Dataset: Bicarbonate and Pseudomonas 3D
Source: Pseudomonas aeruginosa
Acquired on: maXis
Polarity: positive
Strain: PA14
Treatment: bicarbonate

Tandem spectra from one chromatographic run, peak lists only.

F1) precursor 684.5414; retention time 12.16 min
mz,intensity
89.0614,39
115.1083,32
149.1302,37
166.1017,33
207.0670,30
225.0746,100
260.1659,31
288.1022,30
288.9632,31
295.2107,53
321.2425,30
341.2980,39
373.2952,44
433.1219,32
433.1964,34
439.2229,30
495.2574,32
510.2517,36
514.2422,33
551.3229,36
552.3417,45
555.4707,30
595.5012,34
607.4028,33
608.3925,79
609.4052,30
664.4769,72
681.5707,39

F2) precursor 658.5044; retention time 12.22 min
mz,intensity
50.9337,9
123.1127,9
151.0785,8
179.0492,10
197.0771,9
207.0645,23
208.0666,8
225.0760,100
226.0787,12
243.0864,34
258.1659,9
282.2748,8
294.2518,8
317.2080,10
350.2578,8
421.4015,7
434.2771,7
488.3205,8
489.3168,14
544.3607,9
546.3793,11
547.3788,10
580.7841,10
601.4479,26
602.4542,9
655.4948,9
656.5006,8
658.5065,38

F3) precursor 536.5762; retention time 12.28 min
mz,intensity
83.0866,5
101.0709,6
108.0929,4
109.0976,10
119.0896,4
129.1328,5
149.0410,6
163.0717,4
167.0506,4
197.1318,4
207.0369,6
217.1496,5
233.9937,4
249.0801,4
282.2777,8
282.3216,4
284.2964,9
285.0159,5
285.3058,7
312.3299,5
343.0438,4
343.2201,4
398.1912,4
400.4911,4
415.1991,4
424.7024,5
520.5738,6
536.5755,100

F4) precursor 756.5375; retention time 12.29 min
mz,intensity
117.0936,12
120.9866,13
126.1013,9
131.1579,10
160.0800,11
184.0687,32
194.1153,12
251.1487,10
271.0825,9
274.1314,10
274.1593,11
289.1045,9
292.1510,9
302.1355,9
305.9829,8
309.2321,8
320.1488,23
337.3208,8
374.1628,11
441.2379,8
529.3976,10
565.0818,8
573.4918,12
639.4186,12
639.4890,14
644.4121,16
697.5256,9
756.5363,100

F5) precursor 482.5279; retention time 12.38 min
mz,intensity
101.0541,9
106.0646,9
142.1635,9
191.0861,9
197.1372,10
225.0468,10
226.2529,15
230.2442,10
242.1393,10
243.0805,10
254.2869,10
258.2767,10
286.1847,9
287.1708,10
304.1633,11
313.9371,12
320.1877,9
323.2540,9
338.2484,9
345.2043,9
359.2606,11
406.2796,11
428.3639,10
439.3939,9
464.5192,22
477.1125,9
480.5522,21
482.5279,100

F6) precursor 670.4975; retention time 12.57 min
mz,intensity
95.0800,13
124.0814,13
152.0958,11
205.1400,12
208.1260,11
221.1893,11
239.0910,11
255.2313,13
281.0289,13
304.1315,11
305.2244,12
355.3297,11
359.1770,12
360.8931,13
395.0547,11
409.1807,11
446.2486,11
447.2571,10
467.0486,11
485.2171,12
487.2860,10
525.4382,10
527.4449,11
559.3738,12
639.5674,11
667.3934,22
667.5162,16
670.4987,100

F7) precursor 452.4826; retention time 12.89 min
mz,intensity
94.0697,7
109.1021,12
116.1114,13
121.1029,13
123.0930,9
129.0655,13
148.0908,10
192.1518,9
200.2075,13
207.1478,7
228.2288,9
230.8308,9
235.1362,7
240.1678,10
249.1438,8
271.2766,12
318.1969,8
343.8260,11
353.1733,8
353.2742,7
361.1180,10
365.2285,10
369.2128,8
381.1560,8
392.3634,8
409.3322,8
423.3449,8
452.4853,100

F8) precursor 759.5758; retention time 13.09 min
mz,intensity
86.0924,12
146.9823,14
148.9797,15
174.1595,12
184.0723,100
204.1345,15
217.1090,17
229.1544,18
231.1054,13
254.0811,12
303.1355,13
331.3028,15
336.9273,17
384.8589,12
399.1763,15
405.3318,14
448.3405,14
452.0139,16
485.1758,13
573.5110,12
589.4897,15
616.4974,13
630.4992,12
693.5482,13
701.4122,13
713.4558,12
713.6948,12
759.5734,77

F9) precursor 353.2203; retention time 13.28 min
mz,intensity
114.9529,10
124.0835,19
124.9961,17
131.0560,14
145.0202,12
147.0934,15
148.0865,100
149.0892,11
165.1145,14
167.0846,14
170.8857,15
171.0910,10
172.0849,14
176.1143,13
184.0722,22
191.0897,10
198.8808,11
215.1281,10
229.1306,13
230.1399,73
231.1162,15
239.1063,13
253.0401,11
254.1385,27
255.1187,13
264.2727,19
286.0549,12
351.3192,12

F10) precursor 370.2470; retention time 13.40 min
mz,intensity
98.0574,6
124.0848,100
125.0891,7
134.1020,6
141.8842,6
148.0867,12
149.0900,6
151.0514,6
158.8928,5
175.1260,8
189.1122,13
192.9126,6
198.0961,6
204.1001,6
208.8501,6
211.2037,6
230.1381,8
231.1308,6
232.1337,6
255.1402,7
268.2587,12
268.2917,9
269.2579,6
274.8858,6
307.6788,7
313.1527,6
324.3220,10
355.1438,6

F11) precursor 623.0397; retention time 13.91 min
mz,intensity
98.9847,53
225.7754,67
253.8432,55
272.0097,45
274.9287,45
284.9021,61
365.8013,52
396.4521,87
450.9153,41
454.3111,63
464.8021,71
465.2736,60
474.7976,43
482.1632,61
485.9199,48
494.7804,60
507.0635,61
518.9492,41
522.9326,58
529.9151,53
536.7136,56
539.9465,61
540.0112,55
552.2888,45
558.2374,46
582.7489,51
618.0474,60
623.0334,100

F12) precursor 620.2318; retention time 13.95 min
mz,intensity
110.9513,77
208.9822,92
272.0096,81
278.7951,78
339.2258,52
390.4000,51
407.3748,69
421.7869,56
422.7346,52
440.7415,56
440.8709,56
458.3024,62
470.7219,53
474.1134,77
475.2351,78
475.2871,77
503.4889,100
504.7430,74
512.7955,90
516.4661,53
522.1782,63
526.1193,58
533.2606,84
539.2261,85
575.3634,69
582.8879,63
595.0783,85
598.1323,49
